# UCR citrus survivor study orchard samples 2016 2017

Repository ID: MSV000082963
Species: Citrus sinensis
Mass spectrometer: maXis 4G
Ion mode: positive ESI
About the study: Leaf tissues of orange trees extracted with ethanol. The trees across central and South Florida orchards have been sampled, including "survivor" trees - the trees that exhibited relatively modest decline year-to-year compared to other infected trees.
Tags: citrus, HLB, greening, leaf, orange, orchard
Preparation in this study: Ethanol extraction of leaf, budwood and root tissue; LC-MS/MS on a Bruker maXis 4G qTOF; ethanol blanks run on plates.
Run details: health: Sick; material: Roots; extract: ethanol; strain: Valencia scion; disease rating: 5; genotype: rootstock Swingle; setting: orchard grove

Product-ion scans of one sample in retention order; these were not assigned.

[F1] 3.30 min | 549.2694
# high (over 20%)
175.0376,185.0816,185.1365,197.1309,207.1153,425.2289,443.2411,453.2253,454.2267,471.2263,472.2435,489.2474,490.2545,549.2727

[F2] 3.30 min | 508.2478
# high (over 20%)
130.0633,159.0913,289.0524,508.2423
# mid (5 to 20%)
161.1292,235.1139,253.1278,259.0637,341.2122,385.1969,489.2444,494.2477,494.7557,499.2483

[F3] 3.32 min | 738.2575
# high (over 20%)
105.0331,224.1071,242.1162
# mid (5 to 20%)
177.0562,225.1111,231.0537,243.1191,348.2693,375.0896,614.2611,634.2170,735.2554,738.2568
# low (up to 5%)
86.0100

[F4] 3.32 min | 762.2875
# high (over 20%)
145.0610,245.0767,674.2045,760.2454,762.2855
# mid (5 to 20%)
173.0964,176.0676,179.0424,186.1040,189.0301,205.0650,249.0464,675.2109,759.3409

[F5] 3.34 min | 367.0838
# high (over 20%)
187.0448,203.0712,245.0804,273.1044,365.1481
# mid (5 to 20%)
173.0875,175.0424,189.0710,213.1037,264.1019,280.1246,282.1055,283.1361,291.1133

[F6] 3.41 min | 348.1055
# high (over 20%)
259.0429,274.0738,320.0886,348.1055
# mid (5 to 20%)
193.0451,215.1158,227.1814,235.1172,244.1637,258.0821,260.0556,275.0748,278.1467,293.1891

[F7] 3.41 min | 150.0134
# high (over 20%)
150.0144
# mid (5 to 20%)
88.0148,99.0021,106.0369,111.0098,119.0585,122.0254,125.0121,127.0142,134.9717,138.0249

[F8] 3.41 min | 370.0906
# high (over 20%)
370.0878
# mid (5 to 20%)
207.0608,230.1095,234.1075,283.0494,284.0681,319.0461,323.1444,342.0555,343.0538,358.6536,359.6662,360.1672,368.1628

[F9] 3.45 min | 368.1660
# high (over 20%)
359.1644,368.1669
# mid (5 to 20%)
133.0970,163.0693,171.0755,203.0275,207.0642,262.1468,288.1104,290.0880,299.0678,341.0410,353.0955,358.1567

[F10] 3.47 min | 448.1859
# high (over 20%)
145.0506,203.0692,448.1866
# mid (5 to 20%)
87.0420,145.0274,171.0806,175.0388,204.0765,227.0805,259.0977,285.1535,285.7540,367.1545,367.1813

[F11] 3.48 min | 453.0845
# high (over 20%)
203.0701,245.0804
# mid (5 to 20%)
175.0391,187.0389,204.0728
# low (up to 5%)
246.0844

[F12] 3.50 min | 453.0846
# high (over 20%)
203.0703,245.0803
# mid (5 to 20%)
175.0402,187.0383,204.0723,246.0848,288.0892

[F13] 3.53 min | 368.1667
# high (over 20%)
350.1575,368.1665
# mid (5 to 20%)
85.0256,98.9746,145.0461,210.9042,215.0526,232.0204,247.1149,260.8850,298.0940,341.1513,359.1671,359.6657

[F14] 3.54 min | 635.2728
# high (over 20%)
169.0985,171.1151,223.1453,234.1599,355.1861,397.2245,425.2361,435.2157,443.2260,453.2322,471.2335,472.2358,511.2274,575.2520

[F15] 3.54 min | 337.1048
# high (over 20%)
337.1046
# mid (5 to 20%)
127.0685,131.0842,212.0998,215.1429,237.1085,243.0943,255.0572,271.1323,273.0805,282.0921,300.0584,315.0604,320.1077

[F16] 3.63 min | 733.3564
# high (over 20%)
354.6511,376.6716,377.1720,664.3467,692.3391,693.3314,708.3737,714.3826,715.3803,733.3524
# mid (5 to 20%)
207.0647,387.2379,709.3683,716.3978

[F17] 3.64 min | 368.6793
# high (over 20%)
135.1175,207.0646,248.1153,267.1287,270.1299,307.0940,309.8780,317.1425,323.1114,324.1608,337.1836,346.6656,358.1498,368.6790

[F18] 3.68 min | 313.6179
# high (over 20%)
129.0692,149.0583,188.0557,204.0737,214.0714,217.0946,229.1001,235.0946,238.1026,244.1010,245.0918,259.1105,271.1107,311.1220

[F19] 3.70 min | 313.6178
# high (over 20%)
98.9750,116.9873,134.9946,149.0598,169.0661,190.0542,195.1174,213.0645,227.0602,229.0962,259.1129,263.0931,271.1187,272.0982

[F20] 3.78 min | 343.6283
# high (over 20%)
98.9746,134.9994,157.0936,229.0988,238.1047,241.1002,250.1031,259.1096,261.1609,266.1235,272.1009,280.1150,289.1134,323.1168

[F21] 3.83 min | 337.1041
# high (over 20%)
337.1044
# mid (5 to 20%)
159.1143,167.0677,199.1521,220.0909,266.0453,268.0935,282.0915,284.0840,286.3541,296.1480,300.8939,312.9128,312.9364

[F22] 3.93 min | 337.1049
# high (over 20%)
337.1073
# mid (5 to 20%)
129.0706,142.9646,192.0954,207.0560,210.0545,222.0895,259.1237,272.0288,291.1742,294.9151,297.1114
# low (up to 5%)
151.0714,161.0621

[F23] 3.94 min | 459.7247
# high (over 20%)
459.7231
# mid (5 to 20%)
173.1388,229.0985,353.6667,358.6599,360.6782,396.6938,445.7259
# low (up to 5%)
203.0655,276.0832,387.1518,450.1989,453.2311,458.1790

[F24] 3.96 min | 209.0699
# high (over 20%)
97.9961,159.0453,162.0066,175.0402,184.9753,185.0587,198.2106,199.0615,209.0686
# mid (5 to 20%)
84.9610,133.0637,184.9508,186.0518,194.0513

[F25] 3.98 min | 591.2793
# high (over 20%)
131.0489,203.0727,264.1374,265.1444,282.1460,337.1043,337.1797,425.2325,429.2190,453.2377,459.7181,471.2345,531.2537,588.2410

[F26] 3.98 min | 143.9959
# high (over 20%)
104.0144,122.0187
# mid (5 to 20%)
97.9902,102.9672,103.9901,120.9827,128.9870,133.9765

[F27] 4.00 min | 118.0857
# high (over 20%)
118.0854
# mid (5 to 20%)
118.1276,118.3576
# low (up to 5%)
118.3194

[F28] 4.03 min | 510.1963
# high (over 20%)
176.0715,188.0715,244.1343,262.1428,263.1431,283.0960
# mid (5 to 20%)
145.1010,226.1214,227.1246,245.1343,262.0714,281.0736,290.0746,424.2069

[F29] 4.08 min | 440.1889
# high (over 20%)
440.1917
# mid (5 to 20%)
85.0249,127.0395,157.1019,213.1020,261.1838,267.1216,277.1153,329.1423,350.6563,368.1272,395.1839,412.7311,417.8709

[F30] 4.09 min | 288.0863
# high (over 20%)
258.0394,272.0822,273.0631,288.0898
# mid (5 to 20%)
90.9735,184.0425,190.0520,229.0838,244.0638,246.8964,249.0744,257.0608,259.0279,274.0687

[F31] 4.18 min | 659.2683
# high (over 20%)
95.0120,142.0775,161.0595,175.0767,241.1618,329.0191,337.1013,409.2008,437.1949,581.2347,599.2531,600.2551,613.1254,659.2671

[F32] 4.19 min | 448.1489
# high (over 20%)
177.0054,237.0275,273.0621,279.0415,288.0821,311.0106,324.1145,329.0208,347.0338,362.0523,380.0631,396.1422,397.1493,426.1567

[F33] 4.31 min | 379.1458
# high (over 20%)
158.9934,177.0054,187.1937,307.1184,316.1300,325.1356,325.2159,338.1279,347.1270,359.1489
# mid (5 to 20%)
95.0483,211.0806,271.1420,309.1796

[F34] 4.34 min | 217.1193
# high (over 20%)
217.1200
# mid (5 to 20%)
161.1478,169.0130,174.1399,179.0447,189.1324,194.0695,196.1960,202.0471
# low (up to 5%)
184.0430,187.0673,197.0074,206.0394,211.0664

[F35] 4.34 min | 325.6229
# high (over 20%)
216.0845,282.0892,291.0988,314.1089
# mid (5 to 20%)
116.0025,207.0849,225.0956,260.0992,264.0893,269.1176,272.1132,273.0899,281.1192,284.1006

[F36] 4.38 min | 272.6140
# high (over 20%)
257.0687
# mid (5 to 20%)
188.0706,189.0775,214.0409,228.0654,239.1012,242.0427,256.1327,258.0652
# low (up to 5%)
97.0956,188.1282,211.2477,229.0755,234.0875

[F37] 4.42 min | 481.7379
# high (over 20%)
481.7372
# mid (5 to 20%)
191.0426,191.1121,330.3425,347.1602,349.1735,367.6772,472.7359,473.2442,474.2407,474.7360
# low (up to 5%)
251.0655,302.3475,321.1575

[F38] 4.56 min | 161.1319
# high (over 20%)
161.1306
# mid (5 to 20%)
84.0797,105.0715,107.0859,119.0889,140.0345

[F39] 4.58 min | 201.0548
# high (over 20%)
141.0370,160.0267,169.0329,176.9781,178.0363,190.0468
# mid (5 to 20%)
102.0896,152.0066,158.0711,158.9679,161.1298,181.0435,192.0451,194.9892

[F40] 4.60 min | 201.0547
# high (over 20%)
129.0678,157.0611,158.0687,169.0341,170.0684,172.0814,178.0384,181.9882,185.0923,187.0453,194.9812
# mid (5 to 20%)
141.0447,159.0717,192.0489

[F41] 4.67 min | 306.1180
# high (over 20%)
129.0220,134.0586,205.0520,214.0555,233.0841,233.1078,243.0955,252.1014,259.0936,260.0969,267.0595,283.1039,285.0750,304.1185

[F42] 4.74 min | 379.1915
# high (over 20%)
159.0079,379.1896
# mid (5 to 20%)
95.0106
# low (up to 5%)
160.0082,161.0008

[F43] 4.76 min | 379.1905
# high (over 20%)
159.0069,379.1945
# mid (5 to 20%)
95.0090,161.0049

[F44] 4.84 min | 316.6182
# high (over 20%)
282.0926
# mid (5 to 20%)
149.0585,175.0386,251.0977,268.0962,273.0914,283.0968,291.1036,294.1040,297.1458
# low (up to 5%)
216.0928,237.0782,246.0857,260.1024

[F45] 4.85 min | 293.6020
# high (over 20%)
175.0402,273.0891,282.0936
# mid (5 to 20%)
112.0837,149.0640,156.0439,161.0605,170.0622,183.0770,198.0906,199.0984,211.0832,274.2313,284.0677

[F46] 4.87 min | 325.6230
# high (over 20%)
198.0806,214.0739,232.0617,239.0681,260.0905,265.1049,268.0667,271.0933,273.0823,282.0874,285.1166,297.1109,302.0861,303.0972

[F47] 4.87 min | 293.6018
# high (over 20%)
282.0924
# mid (5 to 20%)
145.0683,166.0878,175.0111,175.0611,221.0793,246.0845,251.0299,251.0827,253.0834,266.0824,287.0675,291.0963,292.0464

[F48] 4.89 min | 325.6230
# high (over 20%)
151.1457,175.0433,194.0912,205.2026,220.1358,222.1030,240.0760,242.0577,282.1004,284.7031,285.2819,302.0901,313.0265,324.0813

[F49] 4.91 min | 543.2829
# high (over 20%)
181.0897,196.1101,260.1283,543.2833
# mid (5 to 20%)
182.0922,188.0697,197.1166,224.1067,236.1419,242.1174,261.1304,266.1564,507.4972,541.2246

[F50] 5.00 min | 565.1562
# high (over 20%)
294.0737,295.0740
# mid (5 to 20%)
272.0921,294.0102,312.0884,337.1065,364.0695
# low (up to 5%)
181.0510,261.1884,346.0594,404.0300,537.0894,552.1152

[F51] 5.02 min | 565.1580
# high (over 20%)
294.0739,295.0755
# mid (5 to 20%)
181.0880,201.1680,272.0953,317.0206,337.1046,338.0986,440.0150,458.0602,485.7432,532.0084,545.1712,559.2956

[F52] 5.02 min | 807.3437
# high (over 20%)
159.0912,176.0707,217.0842,385.1582,456.1844,475.1959,807.3450
# mid (5 to 20%)
272.0977,423.6575,443.1729,446.2090,474.1931,537.2133,805.3331

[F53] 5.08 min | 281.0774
# high (over 20%)
281.0768
# mid (5 to 20%)
116.0617,147.0473,165.0715,184.0720,195.0610,196.1103,222.1165,240.0995,242.1209,252.0875,259.1081,268.1166,270.9266

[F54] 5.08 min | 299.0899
# high (over 20%)
272.0587,286.0715,287.0789
# mid (5 to 20%)
167.0719,183.0758,210.0953,229.0331,230.0785,231.9345,234.0739,244.0587,257.1810,259.0844,269.0658

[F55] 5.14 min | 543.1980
# high (over 20%)
283.0932
# mid (5 to 20%)
284.0976,498.4976,507.4925,508.0021,519.0023
# low (up to 5%)
236.1511,245.0625,261.1093,281.0759,282.0798,299.0923,510.4975,516.5013

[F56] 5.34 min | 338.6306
# high (over 20%)
98.9743,116.9867,158.0128,243.0973,265.0844,337.1033
# mid (5 to 20%)
134.9971,140.0018,153.0060,176.0233,216.1148,220.0954,234.0956,264.1055

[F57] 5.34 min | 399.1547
# high (over 20%)
150.0544,168.0648,234.1104,399.1532
# mid (5 to 20%)
122.0614,145.0671,161.0952,167.0565,187.0738,188.0763,232.0985
# low (up to 5%)
151.0562,162.0980,200.0679

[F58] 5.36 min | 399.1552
# high (over 20%)
150.0541,234.1133,399.1557
# mid (5 to 20%)
115.0537,122.0601,145.0650,159.0819,167.0529,168.0650,187.0772,290.0888,303.0576,331.0459,349.0571

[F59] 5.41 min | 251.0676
# high (over 20%)
251.0676
# low (up to 5%)
134.0588

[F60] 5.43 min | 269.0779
# high (over 20%)
169.0660,213.0582,229.0866,250.0728,251.0687,257.0661,258.0822,266.0692
# mid (5 to 20%)
185.0487,199.1290,201.0525,254.0132,265.9118,267.0664

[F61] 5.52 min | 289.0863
# high (over 20%)
229.0861,257.0646,266.0703,275.0749
# mid (5 to 20%)
175.0393,187.0388,211.0749,213.0550,251.0680,269.0755,276.0756,278.0804,285.0417,287.0867

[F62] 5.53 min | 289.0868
# high (over 20%)
229.0858,251.0674,257.0648,266.0689,275.0759
# mid (5 to 20%)
175.0386,248.0562,267.0760,269.0798,276.0746,278.0809,284.0746,285.0443,287.0876

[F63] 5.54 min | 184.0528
# high (over 20%)
161.0365,170.0406,179.0466
# mid (5 to 20%)
121.0281,128.0655,152.0311,153.0670,155.0839,164.0377,165.0674,172.0352,173.0481,182.0532,184.0517

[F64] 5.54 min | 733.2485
# high (over 20%)
229.0862,230.0899,345.0641,363.0758,505.1793,514.1697,514.6789,619.2081,619.7104,620.2127
# mid (5 to 20%)
303.0498,364.0800,467.1760,505.6690

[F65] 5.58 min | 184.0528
# high (over 20%)
161.0376,170.0418,179.0455,182.0501
# mid (5 to 20%)
112.9844,113.9625,128.0632,131.9697,133.0421,143.0250,152.0312,159.9718,171.0488,173.0434

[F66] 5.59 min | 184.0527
# high (over 20%)
161.0363,170.0421,179.0462,182.0503
# mid (5 to 20%)
133.0177,141.9554,143.0274,155.0871,159.9676,179.0238,184.0514
# low (up to 5%)
147.0367,149.1351,173.0922

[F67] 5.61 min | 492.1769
# high (over 20%)
264.0992,282.1107
# mid (5 to 20%)
251.0693,265.1029,489.2246
# low (up to 5%)
269.0748,283.1143,490.2261

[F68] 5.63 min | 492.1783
# high (over 20%)
264.0986,489.2236,490.2281
# mid (5 to 20%)
251.0685,265.1022,282.1104,401.2435,402.2480,445.2356,446.2382
# low (up to 5%)
258.0779,264.0629,286.0671,373.1743

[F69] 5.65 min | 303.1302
# high (over 20%)
206.0799,240.1112,244.0591,249.1160,258.0728,259.0768,260.0959,264.0975,269.0561,286.0688,287.0815,288.0772
# mid (5 to 20%)
217.1113,272.0515

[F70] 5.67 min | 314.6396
# high (over 20%)
240.1101,249.1148,257.0797
# mid (5 to 20%)
149.0613,187.0399,206.0782,215.0825,218.1142,228.0907,231.1041,239.1030,248.1069,262.1048,271.1066

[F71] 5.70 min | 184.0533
# high (over 20%)
152.0352,161.0343,170.0412,179.0458
# mid (5 to 20%)
105.0301,113.9649,133.0378,143.0260,147.0417,148.8576,171.0470,172.9691,181.9712,184.0509

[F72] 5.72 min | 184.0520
# high (over 20%)
105.0337,152.0320,159.9682,161.0346,170.0416,179.0430
# mid (5 to 20%)
115.0311,138.0379,139.0419,142.9542,159.9518,161.2064,167.0229,182.0524

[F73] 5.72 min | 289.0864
# high (over 20%)
229.0872,266.0693,275.0764
# mid (5 to 20%)
128.0594,207.1407,211.0775,230.0875,251.0325,251.0689,257.0647,273.0612,276.0800,285.0579,286.0502

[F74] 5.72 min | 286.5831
# high (over 20%)
229.0824,257.0626,266.0706,273.0664,275.0752
# mid (5 to 20%)
181.0923,182.0915,197.1147,210.1416,214.0836,238.8242,244.0930,262.0603,266.7251

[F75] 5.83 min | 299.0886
# high (over 20%)
181.0903,187.0700,195.1067,196.1140,215.0753,238.1615,243.0647,259.0969,280.0794,281.0835,282.0790,287.0788,290.0764,296.0856

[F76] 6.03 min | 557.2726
# high (over 20%)
121.0662,183.1168,213.1280,229.0841,229.1206,244.0612,274.0704,279.1757,367.1950,368.1997,373.1932,437.2023,455.2050,557.2718

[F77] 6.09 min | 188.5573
# high (over 20%)
131.0479
# mid (5 to 20%)
117.0707,130.0630,133.0643,159.0417,161.0215,161.0615,167.0378,176.0408,177.0452,185.0460,185.1599,187.0425
# low (up to 5%)
168.0492

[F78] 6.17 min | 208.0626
# high (over 20%)
167.0364,176.0410,185.0467,194.0520,208.0620
# mid (5 to 20%)
84.9574,185.0942,185.2076,187.0317,199.0580,201.0516
# low (up to 5%)
148.0424,149.0167,155.0874

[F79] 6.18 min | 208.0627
# high (over 20%)
167.0353,176.0425,185.0478,194.0532,208.0602
# mid (5 to 20%)
131.0480,148.0419,155.0871,167.0118,176.1488,184.0688,189.0571,195.0487,196.0302

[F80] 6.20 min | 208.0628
# high (over 20%)
143.9961,156.0240,158.0323,162.0075,176.0416,185.0484,208.0632
# mid (5 to 20%)
125.0034,148.0030,148.0270,149.0287,158.0709,198.0659,199.2138

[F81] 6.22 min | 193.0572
# high (over 20%)
161.0357,170.0403,179.0478,193.0591
# mid (5 to 20%)
120.0153,135.0525,135.0772,141.0381,147.0147,147.0376,155.0831,170.1742,174.0190,180.9947

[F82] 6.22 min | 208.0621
# high (over 20%)
176.0392,185.0462,194.0490
# mid (5 to 20%)
84.9585,133.0406,134.9779,144.9989,155.0289,167.0362,174.9842,176.0047,186.9626,193.8312,206.0635

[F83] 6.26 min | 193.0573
# high (over 20%)
161.0357,161.0522,170.0466,179.0492,184.0542,190.0706,193.0573
# mid (5 to 20%)
128.9475,135.0401,153.0645,156.0442,172.0658,181.0643,191.0440

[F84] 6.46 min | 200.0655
# high (over 20%)
155.0856,165.0723,168.0460,176.9792,177.0483,183.0821,184.0510,186.0540,200.0666
# mid (5 to 20%)
152.9991,159.0520,176.0403,181.0702,198.0508

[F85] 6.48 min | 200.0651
# high (over 20%)
125.0009,155.0842,158.0085,158.9698,168.0566,176.0408,176.9769,177.0469,185.0426,186.0551,191.0610,194.9916,200.0688
# mid (5 to 20%)
116.0773

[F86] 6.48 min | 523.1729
# high (over 20%)
265.0839,281.0776,299.0891
# mid (5 to 20%)
282.0821,283.0942
# low (up to 5%)
289.0880,392.1309

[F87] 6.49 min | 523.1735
# high (over 20%)
265.0839,281.0778,299.0893
# mid (5 to 20%)
282.0769,282.1457,283.0479,283.0900,300.0933,322.0934,521.1762
# low (up to 5%)
264.1374,306.1130,313.1501,507.5069

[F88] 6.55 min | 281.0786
# high (over 20%)
134.0556,144.0733,169.0738,203.1729,204.9272,230.9386,239.9335,253.1420,258.0844,259.0906,268.0917,270.0887,270.9312,278.0136

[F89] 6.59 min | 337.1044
# high (over 20%)
310.0709,337.1065
# mid (5 to 20%)
155.9776,159.1259,162.1339,204.8813,213.8306,268.0634,292.0587,305.0418,327.8033,335.0124,335.0727,335.2692

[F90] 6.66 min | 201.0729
# high (over 20%)
169.0527,178.0588,187.0639,201.0725
# mid (5 to 20%)
111.9756,128.9519,131.0521,146.9597,148.0483,149.0340,160.0489,172.0838,192.0715,199.0719

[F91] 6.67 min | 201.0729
# high (over 20%)
178.0583,187.0608,201.0746
# mid (5 to 20%)
115.0530,148.0418,154.0816,173.0962,179.0527,185.0629,189.0669,192.0670,195.0799,198.0602,199.0782
